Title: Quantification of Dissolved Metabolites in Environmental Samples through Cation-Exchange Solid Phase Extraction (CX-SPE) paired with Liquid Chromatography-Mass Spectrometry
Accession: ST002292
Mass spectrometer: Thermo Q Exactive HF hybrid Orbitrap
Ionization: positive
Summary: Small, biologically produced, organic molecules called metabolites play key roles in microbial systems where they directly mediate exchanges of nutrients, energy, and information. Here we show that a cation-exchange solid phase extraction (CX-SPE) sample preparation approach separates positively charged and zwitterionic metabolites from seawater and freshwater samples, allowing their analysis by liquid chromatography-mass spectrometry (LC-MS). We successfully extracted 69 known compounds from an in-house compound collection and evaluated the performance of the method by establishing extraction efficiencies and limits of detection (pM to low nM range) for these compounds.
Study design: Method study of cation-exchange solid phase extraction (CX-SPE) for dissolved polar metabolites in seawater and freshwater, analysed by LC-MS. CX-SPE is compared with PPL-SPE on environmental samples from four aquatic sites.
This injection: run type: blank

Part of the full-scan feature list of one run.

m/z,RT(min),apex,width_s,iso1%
170.096,10.53,1.6e4,13,-
169.097,10.54,1.6e4,30,-
401.207,10.54,1.5e4,15,-
226.211,10.54,1.4e4,5,-
722.509,10.56,2.2e4,146,-
102.075,10.56,1.8e4,20,-
505.221,10.56,1.6e4,14,-
158.096,10.56,1.5e4,17,-
233.112,10.56,1.5e4,37,-
336.180,10.56,1.4e4,10,-
335.158,10.57,2.0e4,33,-
162.076,10.57,1.9e4,10,-
379.591,10.57,1.5e4,7,-
86.097,10.57,1.4e4,23,-
269.035,10.57,1.3e4,6,-
164.093,10.59,1.9e4,14,-
153.102,10.59,1.7e4,17,-
144.113,10.59,1.6e4,14,-
445.667,10.59,1.4e4,9,-
105.045,10.60,8.9e4,12,-
447.691,10.60,7.1e4,68,26
336.326,10.60,2.3e4,77,-
124.039,10.60,2.0e4,73,-
173.128,10.60,1.9e4,14,-
209.154,10.60,1.8e4,44,-
322.910,10.60,1.7e4,9,-
215.103,10.60,1.5e4,26,-
134.118,10.60,1.5e4,18,-
111.081,10.60,1.3e4,4,-
273.146,10.62,1.6e4,18,-
154.134,10.62,1.5e4,7,-
220.133,10.62,1.4e4,10,-
319.054,10.62,1.3e4,23,-
506.039,10.64,1.6e4,15,-
140.107,10.64,1.3e4,9,-
164.107,10.65,1.4e4,22,-
293.039,10.65,1.4e4,18,-
89.060,10.65,1.3e4,8,-
515.987,10.67,2.1e4,80,-
186.221,10.67,1.8e4,26,-
227.404,10.68,1.3e4,7,-
139.098,10.70,3.6e4,5,-
88.096,10.70,2.8e4,10,-
137.107,10.70,1.7e4,30,-
315.300,10.70,1.6e4,15,-
160.108,10.70,1.5e4,10,-
106.053,10.72,4.9e4,16,-
448.193,10.72,3.6e4,27,-
678.996,10.72,2.2e4,107,-
353.207,10.72,1.7e4,72,-
374.029,10.72,1.6e4,23,-
136.076,10.72,1.5e4,24,-
143.154,10.73,1.3e4,12,-
409.674,10.75,1.3e4,7,-
145.985,10.76,2.8e4,312,-
434.038,10.76,1.6e4,10,-
154.086,10.76,1.4e4,11,-
158.092,10.78,1.4e4,12,-
410.374,10.78,1.4e4,11,-
102.067,10.80,8.0e4,5,-
130.097,10.80,4.9e4,4,-
116.082,10.80,3.6e4,7,-
139.098,10.80,2.9e4,13,-
74.080,10.80,2.0e4,11,-
179.093,10.80,1.9e4,7,-
127.061,10.80,1.8e4,9,-
68.050,10.80,1.3e4,12,-
61.042,10.81,1.5e4,17,-
252.137,10.81,1.4e4,27,-
98.985,10.83,1.7e4,49,-
229.199,10.83,1.6e4,42,-
220.133,10.84,1.5e4,9,-
233.124,10.86,2.9e4,10,-
175.071,10.86,2.2e4,16,-
397.973,10.86,2.0e4,121,-
164.136,10.86,1.6e4,7,-
421.173,10.86,1.6e4,9,-
143.154,10.86,1.4e4,10,-
133.063,10.88,2.9e4,33,-
147.076,10.88,2.0e4,30,-
489.990,10.88,1.8e4,49,-
158.081,10.89,2.0e4,93,-
397.999,10.89,1.5e4,37,-
341.086,10.91,1.8e4,8,-
430.023,10.92,2.8e4,111,-
214.126,10.92,2.0e4,30,-
536.165,10.92,1.5e4,13,-
112.040,10.96,2.2e4,71,-
215.088,10.96,1.7e4,6,-
202.180,10.96,1.7e4,30,-
102.034,10.96,1.5e4,13,-
100.112,10.97,1.1e5,332,-
84.081,10.99,1.7e4,41,-
131.162,11.00,1.7e4,53,-
136.076,11.00,1.4e4,22,-
114.103,11.02,5.2e4,7,-
106.053,11.02,4.9e4,44,-
128.118,11.02,2.9e4,9,-
116.082,11.02,2.8e4,18,-
99.067,11.02,2.4e4,9,-
181.108,11.02,1.8e4,15,-
170.092,11.02,1.8e4,16,-
137.984,11.02,1.5e4,7,-
399.347,11.02,1.5e4,20,-
184.108,11.02,1.5e4,11,-
506.039,11.04,1.5e4,16,-
226.904,11.04,1.4e4,10,-
179.065,11.05,3.5e4,136,-
402.016,11.05,1.7e4,38,-
291.068,11.07,3.0e4,45,-
181.170,11.07,1.5e4,39,-
63.064,11.08,1.4e4,16,-
181.097,11.08,1.3e4,5,-
153.113,11.12,1.7e4,9,-
127.062,11.12,1.6e4,7,-
179.093,11.12,1.6e4,5,-
341.086,11.12,1.5e4,16,-
74.080,11.12,1.4e4,14,-
177.113,11.12,1.3e4,6,-
420.120,11.12,1.3e4,13,-
369.101,11.13,1.7e4,10,-
421.173,11.13,1.4e4,7,-
227.395,11.13,1.4e4,19,-
86.097,11.13,1.3e4,18,-
135.102,11.15,1.5e4,11,-
150.091,11.15,1.4e4,25,-
587.749,11.17,1.8e4,42,-
159.113,11.17,1.6e4,18,-
266.123,11.17,1.5e4,6,-
101.079,11.17,1.3e4,17,-
209.154,11.18,1.7e4,100,-
280.900,11.18,1.4e4,14,-
340.041,11.20,1.9e4,35,-
137.071,11.20,1.6e4,32,-
351.991,11.20,1.3e4,17,-
97.065,11.22,1.7e4,127,-
167.154,11.22,1.7e4,60,-
399.890,11.22,1.5e4,31,-
166.086,11.22,1.5e4,21,-
536.165,11.22,1.3e4,49,-
105.045,11.23,7.9e4,120,-
132.077,11.23,3.3e4,12,-
335.978,11.23,2.2e4,143,-
89.060,11.23,1.6e4,85,-
315.300,11.23,1.5e4,25,-
252.137,11.26,1.4e4,25,-
371.092,11.26,1.4e4,10,-
106.050,11.28,7.3e4,29,-
127.073,11.28,6.9e4,211,-
316.188,11.28,2.2e4,86,-
150.014,11.28,1.7e4,16,-
335.158,11.28,1.7e4,43,-
250.178,11.28,1.6e4,23,-
64.016,11.34,1.0e5,453,-
453.014,11.34,6.1e4,20,-
141.047,11.34,6.0e4,33,-
431.032,11.34,5.9e4,17,-
586.125,11.34,3.4e4,15,-
133.063,11.34,2.0e4,16,-
318.300,11.34,1.7e4,24,-
217.107,11.34,1.4e4,30,-
140.107,11.34,1.3e4,12,-
608.107,11.36,2.8e4,17,-
352.259,11.36,1.5e4,58,-
352.058,11.38,5.1e4,18,-
412.993,11.38,2.0e4,27,-
215.088,11.38,1.7e4,11,-
233.112,11.38,1.6e4,19,-
340.881,11.38,1.4e4,4,-
419.001,11.39,4.3e4,21,-
140.034,11.39,3.6e4,97,-
186.222,11.39,1.3e4,33,-
474.997,11.41,4.1e4,23,-
564.144,11.41,3.5e4,18,-
322.867,11.41,1.7e4,43,-
401.887,11.43,1.4e4,27,-
128.071,11.43,1.3e4,7,-
173.071,11.43,1.3e4,36,-
102.034,11.44,1.4e4,69,-
340.041,11.46,1.6e4,18,-
98.985,11.46,1.6e4,61,-
135.055,11.46,1.6e4,43,-
107.967,11.46,1.5e4,10,-
98.097,11.46,1.4e4,17,-
281.149,11.46,1.3e4,20,-
371.092,11.46,1.3e4,7,-
227.390,11.46,1.3e4,12,-
210.112,11.46,1.3e4,21,-
313.996,11.47,2.2e4,117,-
164.107,11.49,1.6e4,33,-
137.107,11.49,1.4e4,74,-
588.249,11.49,1.3e4,9,-
454.978,11.49,1.3e4,14,-
121.966,11.49,1.3e4,8,-
128.118,11.51,2.4e4,8,-
156.113,11.51,1.9e4,9,-
88.040,11.51,1.4e4,18,-
113.108,11.52,1.1e5,13,-
102.067,11.52,9.1e4,9,-
99.092,11.52,7.2e4,13,-
